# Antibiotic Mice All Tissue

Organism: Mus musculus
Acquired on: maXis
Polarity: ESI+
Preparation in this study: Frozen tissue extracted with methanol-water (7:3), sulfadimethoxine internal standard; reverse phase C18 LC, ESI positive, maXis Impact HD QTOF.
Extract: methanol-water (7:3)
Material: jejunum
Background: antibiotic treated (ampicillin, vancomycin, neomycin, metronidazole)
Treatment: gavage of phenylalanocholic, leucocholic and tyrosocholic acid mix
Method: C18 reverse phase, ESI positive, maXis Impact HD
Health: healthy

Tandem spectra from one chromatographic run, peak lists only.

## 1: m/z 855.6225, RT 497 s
 mass/charge         Int.
    120.0807           11
    135.1202            5
    166.0841           37
    167.0895            8
    170.1058            5
    175.0576            4
    184.0736           80
    185.0726            7
    263.2285            6
    264.2426            5
    265.1828            4
    283.0159            7
    379.2940            6
    421.9729            5
    428.3163            9
    429.2995           56
    430.2979           21
    431.2451            6
    450.2988          100
    451.2979           30
    497.2677            9
    498.2563            5
    500.3603            5
    503.3255            5
    510.2755            5
    574.3864            4
    599.5151            5
    797.5071            5

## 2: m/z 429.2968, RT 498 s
 mass/charge         Int.
     81.0698            1
     84.0542            1
     85.0293            2
     85.0624            1
     91.0511            2
     95.0864            4
     97.0689            1
    103.0532            3
    104.0545            3
    107.0514            4
    109.0999            3
    115.0859            1
    120.0801          100
    121.0844           11
    124.1142            1
    131.0476            3
    133.0910            1
    134.1119            1
    135.1172            3
    147.1192            3
    149.0600            2
    157.1040            1
    165.0855            1
    166.0862            8
    286.2496            1
    427.2495            2
    429.2943           14

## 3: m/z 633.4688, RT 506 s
 mass/charge         Int.
    111.0753            2
    137.1242            2
    157.1035            2
    169.1068            2
    261.2267            2
    280.2408            2
    281.2305            3
    317.2390            2
    383.1164            2
    429.3210            2
    633.4675          100

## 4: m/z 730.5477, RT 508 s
 mass/charge         Int.
    101.0612            6
    109.1002            4
    117.0567            5
    147.0840            5
    156.1089            5
    184.0722          100
    185.0700           14
    209.1462            4
    221.1551            4
    236.2104            5
    261.2151            4
    275.2020            4
    279.2266            5
    333.2295            4
    336.2570            5
    347.2243            6
    348.2939            4
    350.3033            5
    376.2267            6
    377.2633           12
    379.2750           13
    397.2545           18
    405.3007           10
    530.5442            5

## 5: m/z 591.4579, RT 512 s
 mass/charge         Int.
     83.0862            2
    109.0996            2
    135.1097            2
    140.1163            3
    149.1263            2
    153.0929            2
    173.1342            2
    248.0909            2
    293.2078           48
    294.2150           11
    307.2624            3
    321.2401           29
    322.2435           12
    589.4203            2
    591.4598          100

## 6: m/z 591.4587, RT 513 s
 mass/charge         Int.
     97.0569            1
    111.0742            1
    113.0014            1
    123.0532            1
    135.1085            1
    248.2341            1
    283.1037            1
    293.2054           39
    294.1128            1
    294.2143            5
    295.2074            1
    321.2376           28
    322.2404            5
    323.2323            2
    405.1591            1
    558.5708            1
    591.4580          100

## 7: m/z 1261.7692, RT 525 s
 mass/charge         Int.
    186.0760            3
    204.0845           14
    366.1397          100
    367.1434           12
    368.1468            4
    528.1948            2
    572.5154            2
    573.5273            2
    690.2625            1
    734.5806            2
    808.5950            1
    810.5985            1

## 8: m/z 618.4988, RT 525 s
 mass/charge         Int.
     93.0718           14
    125.9895           12
    276.2431           12
    289.9447           12
    290.0039           17
    309.9304           13
    351.9573           22
    353.9630           12
    393.9600           32
    455.9975           41
    457.9799           11
    473.9987           12
    475.9968           30
    477.8948           11
    477.9772           31
    540.0017          100
    558.0167           41
    618.5049           84

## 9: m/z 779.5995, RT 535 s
 mass/charge         Int.
    119.1255            1
    146.9791            4
    155.0831            1
    184.0730           57
    185.0756            5
    197.9600            1
    261.1833            1
    330.2708            1
    339.2820            2
    362.2662            1
    379.2969            1
    381.2961           14
    382.3022            4
    383.3039            1
    385.2257            1
    421.2159            3
    421.2898          100
    422.2936           21
    423.1786            1
    423.2964            5
    423.3446            2
    425.3249            1
    447.3013            1
    448.3173            1
    466.2649            1
    538.3980            1
    599.5186            1
    600.5065            1

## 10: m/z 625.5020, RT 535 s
 mass/charge         Int.
     79.0544            4
     97.0980            6
    150.0731            4
    185.0715            3
    212.9083            5
    269.9362            4
    275.9396            3
    277.2085            4
    291.1922            3
    307.9611            4
    356.9824            4
    360.3482            3
    393.9735            4
    413.9550            4
    415.9360            4
    455.9789            5
    457.9778            5
    465.3822            3
    475.9961            4
    540.0035           22
    541.0102            8
    559.0312            9
    621.9427            8
    622.0243          100
    622.5212            5
    622.8545            3
    622.9562            3
    623.0278           35

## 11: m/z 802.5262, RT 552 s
 mass/charge         Int.
    111.1132            6
    126.0215           15
    133.0941            7
    153.1674            6
    155.1063            7
    184.0731          100
    189.1477            7
    204.0816            7
    209.1328            6
    277.2009            7
    284.2375            6
    299.1777            6
    335.2470            9
    337.2727            6
    338.2874           10
    339.2751            8
    463.2656           11
    519.3278            6
    619.4727            7
    802.5189           11

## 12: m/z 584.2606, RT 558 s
 mass/charge         Int.
    211.0841            2
    213.1017            2
    224.1078            1
    227.1170            4
    269.1024            5
    271.1072            3
    271.1429            2
    285.1208            2
    286.1301           27
    287.1345            4
    297.1234            1
    299.1377          100
    300.1415           17
    301.1423            2
    584.2605            2

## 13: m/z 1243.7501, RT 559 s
 mass/charge         Int.
     98.0610            4
    168.0621            3
    186.0753            6
    203.9822            4
    204.0853           17
    366.1396          100
    367.0916            5
    367.1432           19
    536.5017            4

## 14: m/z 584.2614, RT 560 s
 mass/charge         Int.
    211.0878            2
    213.1003            2
    224.1030            2
    225.1018            2
    227.1167            8
    228.1232            1
    240.1234            2
    268.1204            1
    269.1041            4
    271.1046            5
    271.1428            2
    272.1093            1
    285.1196            2
    286.1292           36
    287.1344            7
    297.1229            2
    299.1371          100
    300.0902            1
    300.1411           17
    301.1443            2
    511.2343            1
    525.2444            1
    569.2366            2
    584.2669            3

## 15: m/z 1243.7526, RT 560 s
 mass/charge         Int.
     82.9457            6
    168.0630            6
    204.0667           10
    366.0717            5
    366.1401          100
    367.1407           26
    536.4760            6
    557.8907            6

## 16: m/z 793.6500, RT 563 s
 mass/charge         Int.
    123.1151            3
    127.0715            2
    133.0840            4
    161.1141            2
    173.1319            2
    177.1066            2
    184.0322            2
    184.0713           20
    217.1594            2
    237.0976            2
    316.1561            3
    337.2499            2
    367.2455            2
    367.3128           22
    368.3176            4
    382.2016            2
    449.2432            4
    449.3220          100
    450.2765            3
    450.3243           30
    451.3266            3
    605.5571            3
    790.6105            3

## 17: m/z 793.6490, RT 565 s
 mass/charge         Int.
    131.0888            6
    145.1218            5
    175.1253            6
    184.0747           69
    185.0795           14
    185.1544            7
    239.1848            6
    265.2531            5
    366.2038            6
    367.3177           25
    368.3173           10
    369.3264            7
    449.2768           10
    449.3200          100
    450.3231           16
    462.2594            9
    605.5424            7

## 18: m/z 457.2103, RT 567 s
 mass/charge         Int.
    109.0641            3
    121.1074            3
    142.0644           20
    146.0581            4
    170.0728            5
    194.0767            6
    196.0824            8
    219.0934           10
    220.0892            9
    230.0869            3
    232.9902            4
    246.1017          100
    247.1026           20
    248.1067            4
    298.2605            6
    350.1333            3
    369.1370            3

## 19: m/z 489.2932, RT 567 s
 mass/charge         Int.
    249.0642           18
    250.0754            3
    305.1295           41
    306.1278            8
    361.1913          100
    362.1929           16
    363.2177            4
    365.1671            4
    417.2518           26
    418.2516           12
    473.3145           13
    474.3241            4

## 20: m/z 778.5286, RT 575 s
 mass/charge         Int.
    115.0728            4
    126.0218           24
    133.0842            5
    175.1312            4
    183.0475            3
    184.0717          100
    185.0265            3
    185.0695            4
    215.1496            3
    215.1853            3
    229.1571            3
    233.1692            3
    236.0976            4
    290.2117            3
    300.1249            3
    337.2520           10
    350.0882            3
    355.0543            3
    355.2621            7
    374.2937            3
    462.2648           22
    463.2691            5
    480.2784           16
    481.2904            3
    498.2945            3
    637.5325            3

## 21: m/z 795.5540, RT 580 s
 mass/charge         Int.
    103.0753            6
    123.1124            4
    126.0214           40
    127.0264            5
    147.1136            6
    157.1221            6
    159.1202            8
    161.1340            6
    175.1436            5
    184.0725           37
    208.0646           10
    337.2542           31
    338.2662            5
    339.2937            7
    355.2621           10
    373.2695            7
    374.2762            8
    450.2628            7
    462.2638          100
    463.2687           14
    464.2560            5
    464.2850            6
    465.2657            8
    480.1805            4
    480.2751           69
    481.2785           26
    482.2753            9
    498.2850           12

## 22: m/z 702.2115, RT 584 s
 mass/charge         Int.
     95.0827            8
    149.0460            6
    167.0574           10
    184.0713            8
    223.0610           61
    224.0639           11
    225.0402           13
    225.0632           10
    266.9994            9
    281.0489           18
    282.0518            8
    285.0067           26
    286.0063           12
    287.0015           11
    297.0819           10
    299.0633           39
    300.0540            7
    301.0601            8
    341.0136           13
    355.0687          100
    356.0690           43
    357.0671           16
    359.0254           38
    360.0291           14
    361.0259            9
    371.1017           32
    373.0933           12
    429.0887           22

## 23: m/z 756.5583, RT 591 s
 mass/charge         Int.
     98.9812            2
    124.9975            2
    127.1501            1
    145.0943            1
    179.1824            1
    184.0721          100
    185.0719            2
    756.5582           27

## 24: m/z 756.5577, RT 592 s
 mass/charge         Int.
    145.0978            1
    146.1188            4
    163.1439            1
    175.1332            2
    184.0368            2
    184.0725          100
    185.0750            3
    197.1173            2
    263.2388            2
    269.1016            1
    271.7022            1
    297.1772            1
    613.5627            1
    697.3853            1
    697.4850            2
    756.5616           45

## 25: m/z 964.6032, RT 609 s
 mass/charge         Int.
    181.0589            8
    184.0666            8
    217.0715            8
    238.1792           10
    255.1930            8
    263.2433           11
    274.2822            8
    283.9857           11
    331.2734            8
    337.2741           51
    338.2755           47
    339.2796           34
    340.2894            8
    341.2935           10
    408.2903            9
    496.7687            9
    600.5080           11
    601.4986           13
    617.5115            8
    618.4611           12
    618.5162           17
    619.5075           14
    620.3611           10
    683.3393            8
    964.6044          100

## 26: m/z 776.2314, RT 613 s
 mass/charge         Int.
    149.0454            5
    167.0523           12
    184.0747           11
    223.0639           26
    224.0636            7
    225.0414           13
    281.0491           10
    285.0081           18
    286.0069            7
    297.0829           14
    298.0818            8
    299.0598           48
    300.0607           14
    341.0134           10
    355.0687          100
    356.0717           29
    357.0666           24
    358.0713            7
    359.0283           34
    360.0278            8
    361.0308            5
    371.1017           45
    372.1010           14
    373.0894            9
    415.0372            8
    429.0886           27
    430.0897           12
    446.1265            6

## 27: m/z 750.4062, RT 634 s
 mass/charge         Int.
    131.0876            6
    142.9350           11
    144.9334            6
    146.9799            4
    148.9971           26
    149.0565            5
    154.0842            5
    179.1443            6
    209.1422            5
    291.1558            5
    314.8851            5
    339.1875            5
    341.3133            5
    354.2719            4
    361.2534            5
    385.2729            4
    601.5143            8
    623.5053            4
    634.5146            4
    709.1582            4
    709.3786          100
    710.3138            6
    710.3819           52
    711.3732           41
    712.3831           12
    713.3995            5
    747.4977            5

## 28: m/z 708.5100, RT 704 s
 mass/charge         Int.
    156.9869            5
    206.8933            5
    222.8683            5
    296.9738            4
    423.2193            4
    439.2009           14
    495.2658           84
    496.2623           35
    497.2609            5
    551.2269            7
    551.3256          100
    552.3351           28
    578.3439            5
    607.3903           80
    608.3903           34
    609.4089            6
    639.4918           29
    640.4585            6
    640.4927           14
    641.5051            5
    663.4620           73
    664.4581           25
    665.4724            7

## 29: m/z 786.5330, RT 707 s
 mass/charge         Int.
    122.0962           29
    123.0578            9
    123.0930           25
    124.0857          100
    125.0808           18
    126.0801            5
    146.9780            9
    184.0724           80
    463.2079            6
    495.2560            8
    524.3692            6
    551.3265            6
    607.3704            8
    608.3893            5
    663.4573            9
    685.4252            5

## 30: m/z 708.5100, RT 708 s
 mass/charge         Int.
    116.0728            2
    117.0900            1
    134.9935            1
    178.9948            1
    313.0260            1
    439.2071           10
    440.2032            3
    495.1955            3
    495.2628           56
    496.2677           32
    497.2713            5
    551.2332            2
    551.3282          100
    552.3310           36
    553.3259            6
    607.3901           91
    608.3945           31
    609.4003            9
    610.4005            2
    639.4969            4
    663.4532           63
    664.3945            1
    664.4591           23
    665.3902            2
    665.4600            7
    666.4551            2
    708.5065            3

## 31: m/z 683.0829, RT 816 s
 mass/charge         Int.
     84.0786            6
    110.0692            9
    120.0825            5
    129.1036           22
    130.0695            6
    136.0768            8
    159.0911           11
    173.1258            6
    175.1175            8
    188.1544            6
    199.1081            5
    215.1442            5
    238.1272            5
    239.1635            5
    260.1056            5
    262.1015            5
    343.2218            6
    357.1633           10
    366.0023            5
    411.2398            6
    416.8918            6
    451.9604            6
    479.3954            5
    519.9723            6
    520.8447            5
    539.9969            9
    622.0256          100
    623.0301           19

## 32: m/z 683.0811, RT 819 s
 mass/charge         Int.
     84.0850            3
    110.0647            3
    129.1013           15
    143.1202            4
    149.0766            3
    175.1257            3
    183.1581            4
    186.0538            4
    186.1244            6
    201.1306            5
    215.1393            4
    222.1230            4
    243.1356            3
    259.1446            3
    265.7779            3
    315.8069            3
    362.1523            4
    381.1437            3
    455.9980            4
    477.9777            4
    497.2508            4
    540.0133            4
    542.2973            3
    621.9122            6
    622.0270          100
    623.0405           12
    624.0347            4
    630.2928            4
